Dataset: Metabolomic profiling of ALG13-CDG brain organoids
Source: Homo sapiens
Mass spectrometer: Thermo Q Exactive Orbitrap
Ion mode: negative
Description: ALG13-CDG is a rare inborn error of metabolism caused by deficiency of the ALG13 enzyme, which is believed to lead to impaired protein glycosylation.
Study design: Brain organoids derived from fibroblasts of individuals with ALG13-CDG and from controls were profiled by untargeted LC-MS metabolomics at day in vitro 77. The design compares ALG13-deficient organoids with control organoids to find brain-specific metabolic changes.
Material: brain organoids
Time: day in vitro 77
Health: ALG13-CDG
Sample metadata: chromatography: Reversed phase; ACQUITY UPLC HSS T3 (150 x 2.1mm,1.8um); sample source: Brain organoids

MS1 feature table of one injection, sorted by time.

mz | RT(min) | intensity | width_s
438.289 | 31.47 | 6.2e5 | 10
130.944 | 31.48 | 9.2e6 | 4
369.275 | 31.49 | 1.7e6 | 10
386.291 | 31.50 | 1.4e6 | 17
425.338 | 31.51 | 9.6e5 | 16
331.267 | 31.53 | 7.6e6 | 102
337.285 | 31.54 | 2.7e6 | 20
335.270 | 31.55 | 2.9e6 | 10
457.365 | 31.55 | 2.8e6 | 38
469.365 | 31.57 | 2.5e6 | 10
87.009 | 31.57 | 2.3e6 | 20
283.239 | 31.57 | 1.4e6 | 12
414.334 | 31.57 | 1.3e6 | 9
409.343 | 31.57 | 7.2e5 | 12
481.401 | 31.58 | 1.5e6 | 9
87.045 | 31.59 | 1.8e7 | 12
484.376 | 31.61 | 6.2e5 | 13
87.045 | 31.62 | 1.8e7 | 9
279.233 | 31.62 | 1.4e7 | 11
413.291 | 31.72 | 2.0e6 | 9
459.380 | 31.72 | 9.5e5 | 17
695.312 | 31.73 | 1.0e6 | 8
279.244 | 31.77 | 1.2e6 | 14
115.921 | 31.78 | 1.4e7 | 2
447.344 | 31.78 | 6.1e5 | 13
354.264 | 31.80 | 5.6e5 | 12
355.296 | 31.81 | 4.8e6 | 12
115.921 | 31.83 | 1.6e7 | 3
346.286 | 31.83 | 1.1e6 | 24
381.348 | 31.84 | 1.5e6 | 13
441.370 | 31.85 | 1.3e6 | 16
487.376 | 31.86 | 1.2e6 | 14
87.045 | 31.87 | 1.6e7 | 3
130.944 | 31.88 | 1.1e7 | 25
87.045 | 31.91 | 1.8e7 | 3
346.286 | 31.91 | 1.2e6 | 6
558.421 | 31.91 | 9.3e5 | 246
87.045 | 31.94 | 1.8e7 | 8
130.944 | 31.94 | 1.0e7 | 8
87.009 | 31.94 | 2.5e6 | 29
486.392 | 31.94 | 1.1e6 | 11
455.422 | 31.94 | 7.1e5 | 17
426.370 | 31.94 | 6.1e5 | 9
457.401 | 31.96 | 2.4e6 | 19
115.921 | 31.97 | 1.7e7 | 2
405.304 | 31.98 | 1.4e7 | 251
331.267 | 31.98 | 9.4e6 | 119
108.996 | 31.98 | 1.8e6 | 250
419.320 | 31.98 | 5.7e5 | 224
393.348 | 31.99 | 3.7e6 | 9
453.370 | 31.99 | 1.5e6 | 13
439.318 | 32.00 | 2.4e6 | 10
583.353 | 32.00 | 1.3e6 | 166
473.360 | 32.02 | 8.3e5 | 12
393.293 | 32.04 | 5.9e5 | 23
337.322 | 32.05 | 4.9e6 | 12
397.343 | 32.05 | 9.2e5 | 13
257.239 | 32.05 | 8.3e5 | 3
255.224 | 32.06 | 5.7e5 | 9
130.944 | 32.07 | 1.1e7 | 5
110.976 | 32.07 | 1.2e6 | 201
75.009 | 32.07 | 7.2e5 | 14
87.045 | 32.08 | 1.8e7 | 5
367.244 | 32.09 | 1.9e6 | 122
443.385 | 32.09 | 9.9e5 | 40
315.253 | 32.09 | 8.0e5 | 10
381.259 | 32.09 | 8.0e5 | 50
587.508 | 32.10 | 4.5e6 | 13
511.474 | 32.10 | 1.7e6 | 6
601.524 | 32.10 | 1.7e6 | 12
337.235 | 32.10 | 1.1e6 | 11
701.594 | 32.10 | 8.1e5 | 12
369.241 | 32.12 | 6.4e5 | 120
526.460 | 32.15 | 8.3e5 | 12
539.371 | 32.16 | 8.1e5 | 20
558.402 | 32.16 | 6.3e5 | 13
130.944 | 32.17 | 1.1e7 | 3
523.376 | 32.18 | 1.9e6 | 20
499.331 | 32.19 | 1.1e6 | 18
532.386 | 32.19 | 9.9e5 | 16
425.338 | 32.19 | 8.8e5 | 16
87.045 | 32.23 | 1.8e7 | 12
326.269 | 32.23 | 8.2e5 | 10
75.009 | 32.30 | 1.1e6 | 3
432.385 | 32.32 | 1.1e6 | 17
417.333 | 32.34 | 8.2e5 | 14
115.921 | 32.38 | 1.7e7 | 13
87.009 | 32.38 | 1.9e6 | 3
339.301 | 32.38 | 8.1e5 | 49
281.248 | 32.43 | 1.1e7 | 13
536.444 | 32.43 | 6.7e5 | 11
433.357 | 32.44 | 7.8e5 | 16
469.438 | 32.44 | 6.0e5 | 11
457.401 | 32.45 | 1.0e7 | 16
469.401 | 32.45 | 2.1e6 | 13
325.322 | 32.45 | 7.0e5 | 15
531.475 | 32.45 | 6.2e5 | 20
87.045 | 32.46 | 1.8e7 | 18
130.944 | 32.46 | 9.3e6 | 9
299.270 | 32.46 | 1.0e6 | 15
